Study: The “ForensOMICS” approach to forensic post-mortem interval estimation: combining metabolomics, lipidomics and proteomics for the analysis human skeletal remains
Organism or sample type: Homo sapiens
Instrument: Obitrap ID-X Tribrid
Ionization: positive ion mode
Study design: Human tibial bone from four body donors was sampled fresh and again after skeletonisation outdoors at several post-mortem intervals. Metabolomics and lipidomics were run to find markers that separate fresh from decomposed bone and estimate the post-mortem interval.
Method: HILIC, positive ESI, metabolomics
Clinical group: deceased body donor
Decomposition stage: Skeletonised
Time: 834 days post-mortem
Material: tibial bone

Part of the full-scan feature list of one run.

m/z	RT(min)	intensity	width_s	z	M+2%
708.5090	0.06	1.5e5	3	1	-
328.2317	0.06	6.1e4	3	-	-
583.4078	0.07	6.9e4	3	-	-
173.4612	0.12	1.1e5	2	-	-
173.4591	0.16	2.1e5	5	-	-
864.0348	0.16	5.4e4	6	-	-
173.4617	0.21	1.9e5	5	-	-
534.3862	0.29	1.2e5	2	-	-
841.5207	0.29	1.0e5	7	-	-
859.1015	0.29	5.1e4	2	-	-
993.7456	0.34	1.4e5	2	-	-
822.0696	0.34	1.4e5	4	-	-
523.6683	0.34	1.3e5	2	-	-
519.0407	0.34	1.0e5	4	3	-
468.3881	0.34	1.0e5	4	-	-
666.4200	0.34	9.2e4	4	-	-
820.0103	0.34	8.8e4	4	-	-
305.1559	0.34	8.4e4	4	-	-
784.4876	0.34	7.5e4	4	-	-
261.1299	0.34	7.4e4	7	-	-
130.1615	0.34	6.8e4	4	-	-
627.0996	0.34	6.5e4	9	-	-
710.4463	0.34	6.3e4	4	-	-
965.7146	0.34	6.1e4	7	-	-
641.7755	0.34	5.5e4	4	-	-
727.5241	0.34	5.2e4	5	-	-
173.4591	0.45	9.9e4	3	-	-
713.0070	0.49	8.9e4	2	-	-
757.0336	0.49	5.6e4	3	-	-
665.7941	0.55	5.6e4	6	-	-
173.4595	0.64	1.4e5	6	-	-
563.7354	0.64	1.1e5	5	-	-
528.9056	0.64	5.9e4	2	-	-
599.8793	0.69	1.0e5	8	-	-
524.3724	0.70	1.0e5	5	-	-
778.5447	0.72	1.5e5	4	-	-
721.5044	0.72	1.5e5	16	1	-
879.6087	0.72	1.4e5	4	-	-
582.0349	0.72	1.3e5	17	-	-
554.0573	0.72	1.1e5	7	-	-
583.4080	0.72	1.1e5	7	-	-
771.0490	0.72	1.1e5	12	-	-
534.3859	0.72	1.0e5	4	-	-
467.8013	0.72	8.5e4	3	-	-
666.1287	0.72	7.9e4	5	-	-
640.4016	0.72	7.7e4	6	-	-
327.3803	0.72	7.6e4	5	-	-
600.3811	0.72	6.9e4	5	-	-
609.3847	0.72	6.8e4	4	-	-
841.5208	0.72	6.6e4	8	-	-
439.3811	0.72	5.7e4	5	-	-
798.4984	0.72	5.7e4	4	-	-
863.5341	0.72	5.5e4	14	-	-
866.0954	0.72	5.3e4	12	-	-
519.3752	0.72	5.1e4	6	-	-
173.4619	0.84	1.9e5	3	-	-
821.5676	0.84	1.5e5	5	-	-
800.5581	0.84	1.1e5	2	-	-
567.6945	0.84	1.0e5	2	-	-
858.5996	0.84	9.9e4	5	-	-
524.7070	0.84	9.3e4	5	-	-
572.9319	0.84	9.1e4	6	-	-
523.6680	0.84	8.4e4	5	-	-
533.8405	0.84	8.1e4	5	-	-
217.1041	0.84	7.8e4	5	-	-
688.4324	0.84	7.7e4	4	-	-
539.7168	0.84	6.6e4	6	-	-
611.7200	0.84	6.6e4	2	-	-
848.5129	0.84	6.5e4	3	-	-
837.0876	0.84	6.3e4	5	-	-
710.4943	0.84	6.0e4	4	-	-
261.1299	0.84	5.6e4	4	-	-
642.1092	0.84	5.6e4	4	-	-
173.0778	0.84	5.4e4	45	-	-
640.7366	0.84	5.3e4	5	-	-
552.6845	0.85	1.7e5	14	-	-
596.3757	0.85	1.0e5	13	-	-
612.4244	0.85	6.4e4	16	-	-
173.4602	0.91	1.6e5	12	-	-
519.0408	1.02	5.3e4	5	-	-
173.4597	1.10	1.5e5	5	-	-
305.1559	1.11	5.8e4	7	-	-
626.0611	1.16	6.7e4	17	-	-
644.4065	1.21	7.1e4	6	-	-
710.4931	1.21	5.4e4	5	-	-
582.3697	1.26	6.2e4	3	-	-
538.3436	1.26	6.1e4	13	-	-
567.6940	1.27	6.2e4	3	-	-
797.4950	1.28	9.5e4	14	-	-
569.0669	1.28	6.1e4	2	-	-
445.7891	1.28	5.7e4	3	-	-
611.3857	1.31	9.0e4	7	-	-
173.4593	1.33	1.5e5	6	-	-
754.4716	1.35	6.4e4	3	-	-
284.2057	1.39	7.4e4	13	-	-
372.2587	1.43	7.1e4	12	-	-
695.5082	1.43	6.4e4	6	-	-
673.4945	1.43	6.3e4	6	2	-
629.9708	1.43	5.7e4	4	-	-
328.2318	1.44	8.0e4	12	-	-
139.1224	1.45	7.2e4	13	-	-
511.8277	1.45	7.2e4	4	-	-
240.1797	1.45	7.2e4	12	-	-
423.7760	1.45	5.6e4	8	-	-
666.0778	1.51	5.9e4	3	-	-
479.3081	1.59	1.1e5	2	-	-
908.2548	1.59	9.9e4	4	-	-
710.3802	1.59	6.0e4	5	-	-
833.2385	1.60	1.2e5	5	1	-
794.6084	1.60	7.7e4	4	-	-
792.6028	1.61	3.5e5	7	-	-
758.2192	1.61	3.0e5	5	-	-
759.2199	1.61	2.9e5	5	1	34
934.6370	1.61	2.0e5	5	1	27
750.5187	1.61	1.1e5	5	-	-
906.2554	1.61	8.1e4	5	1	-
663.3861	1.61	6.9e4	4	-	-
711.3773	1.62	6.4e4	6	-	-
706.4920	1.62	5.4e4	4	-	-
981.2762	1.62	5.2e4	3	-	-
494.8101	1.63	2.2e5	2	-	-
652.4473	1.63	5.6e4	4	-	-
586.4365	1.64	2.8e5	6	-	-
631.4944	1.64	2.4e5	5	1	-
793.6064	1.64	1.8e5	7	-	-
644.4893	1.64	1.8e5	5	-	-
832.2379	1.64	1.6e5	5	-	-
550.4660	1.64	1.4e5	6	-	-
668.5296	1.64	1.3e5	5	-	-
478.4096	1.64	1.2e5	9	-	-
709.3771	1.64	1.2e5	6	-	-
839.6223	1.64	1.1e5	4	-	-
506.4399	1.64	9.8e4	4	-	-
868.6427	1.64	9.7e4	4	1	-
662.4957	1.64	8.8e4	3	3	-
701.4075	1.64	8.1e4	3	-	-
546.3983	1.64	8.0e4	3	-	-
707.4918	1.64	7.5e4	4	-	-
696.5602	1.64	7.1e4	3	-	-
623.8007	1.64	7.0e4	3	-	-
784.6118	1.64	7.0e4	3	-	-
745.5480	1.64	5.7e4	4	-	-
701.8547	1.64	5.3e4	3	-	-
580.4765	1.65	1.3e5	4	-	-
475.0978	1.65	8.6e4	3	-	-
897.6635	1.65	7.4e4	3	2	-
811.1039	1.65	6.9e4	3	-	-
643.4824	1.65	6.5e4	4	-	-
740.5858	1.65	6.1e4	3	-	-
594.4920	1.67	1.9e5	6	1	-
682.5802	1.67	1.5e5	5	-	-
624.5029	1.67	1.1e5	5	-	-
518.3696	1.67	1.1e5	5	-	-
828.6747	1.67	9.9e4	5	-	-
519.3710	1.67	9.6e4	3	-	-
638.5539	1.67	9.5e4	3	-	-
310.0405	1.67	7.8e4	4	-	-
492.4257	1.67	7.0e4	5	-	-
726.5702	1.68	3.4e5	5	1	-
478.4455	1.68	2.9e5	5	-	-
682.5440	1.68	2.8e5	5	-	-
814.6594	1.68	2.6e5	6	1	-
638.5184	1.68	2.4e5	5	1	-
770.6331	1.68	2.3e5	5	1	-
610.4874	1.68	2.3e5	6	1	-
580.5128	1.68	2.1e5	6	1	-
654.5140	1.68	2.1e5	6	-	-
726.6069	1.68	2.1e5	5	1	-
522.4348	1.68	2.1e5	5	-	-
403.2318	1.68	1.9e5	5	-	-
566.4606	1.68	1.8e5	5	-	-
422.3469	1.68	1.4e5	5	-	-
419.0356	1.68	1.4e5	3	-	-
902.7122	1.68	1.1e5	4	-	-
872.7006	1.68	1.0e5	3	-	-
508.4200	1.68	9.3e4	4	-	-
594.5258	1.68	8.8e4	4	-	-
436.3626	1.68	8.7e4	5	-	-
629.4665	1.68	8.2e4	5	-	-
520.3532	1.69	3.1e5	2	-	-
888.6950	1.69	2.6e5	5	1	-
389.3620	1.69	2.6e5	5	-	-
698.5395	1.69	2.5e5	6	1	-
270.2782	1.69	1.9e5	5	-	-
932.7212	1.69	1.9e5	3	-	-
858.6860	1.69	1.8e5	5	1	-
361.2213	1.69	1.6e5	3	-	-
477.4134	1.69	1.5e5	4	-	-
492.3226	1.69	1.3e5	6	-	-
475.2958	1.69	1.2e5	5	-	-
519.4037	1.69	9.1e4	2	-	-
742.5648	1.70	3.4e5	5	1	-
447.4034	1.70	3.3e5	5	-	-
543.4213	1.70	3.3e5	5	1	-
499.3957	1.70	3.2e5	4	1	-
587.4454	1.70	2.7e5	4	-	-
674.4600	1.70	2.4e5	3	1	-
406.3882	1.70	2.0e5	4	-	-
455.3700	1.70	1.5e5	3	-	-
369.1244	1.70	1.4e5	4	-	-
